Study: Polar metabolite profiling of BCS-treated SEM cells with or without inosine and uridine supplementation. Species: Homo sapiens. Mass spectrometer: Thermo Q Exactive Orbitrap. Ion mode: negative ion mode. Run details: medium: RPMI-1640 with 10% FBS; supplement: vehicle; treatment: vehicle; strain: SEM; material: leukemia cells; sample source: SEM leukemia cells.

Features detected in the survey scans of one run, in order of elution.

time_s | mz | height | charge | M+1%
680 | 174.938 | 1.9e5 | - | -
680 | 509.058 | 1.1e5 | - | -
680 | 130.016 | 5.3e4 | - | -
680 | 367.973 | 5.0e4 | - | -
680 | 405.012 | 4.5e4 | - | -
680 | 249.061 | 4.4e4 | - | -
681 | 302.966 | 1.7e5 | - | -
681 | 406.043 | 1.1e5 | - | -
681 | 379.068 | 4.9e4 | - | -
681 | 363.056 | 4.0e4 | - | -
681 | 129.023 | 3.7e4 | - | -
681 | 185.083 | 3.5e4 | - | -
682 | 186.005 | 5.9e5 | - | -
682 | 513.090 | 3.1e5 | - | -
682 | 288.987 | 2.6e5 | - | -
682 | 495.079 | 1.3e5 | - | -
682 | 374.041 | 1.2e5 | - | -
682 | 191.011 | 1.2e5 | - | -
682 | 431.013 | 7.2e4 | - | -
682 | 497.078 | 5.8e4 | - | -
682 | 94.993 | 5.4e4 | - | -
682 | 340.204 | 4.5e4 | - | -
682 | 510.078 | 4.3e4 | - | -
683 | 463.003 | 6.0e5 | 1 | 18
683 | 212.990 | 2.6e5 | - | -
683 | 231.015 | 1.6e5 | - | -
683 | 365.053 | 9.3e4 | - | -
683 | 350.041 | 6.4e4 | - | -
683 | 435.008 | 5.8e4 | - | -
683 | 362.084 | 5.3e4 | - | -
683 | 551.070 | 4.8e4 | - | -
683 | 101.061 | 4.7e4 | - | -
683 | 193.008 | 4.7e4 | - | -
684 | 390.036 | 8.1e5 | - | -
684 | 375.037 | 3.3e5 | 1 | 19
684 | 511.074 | 1.9e5 | - | -
684 | 170.995 | 1.2e5 | - | -
684 | 371.974 | 1.1e5 | - | -
684 | 219.176 | 5.9e4 | - | -
684 | 479.068 | 5.4e4 | - | -
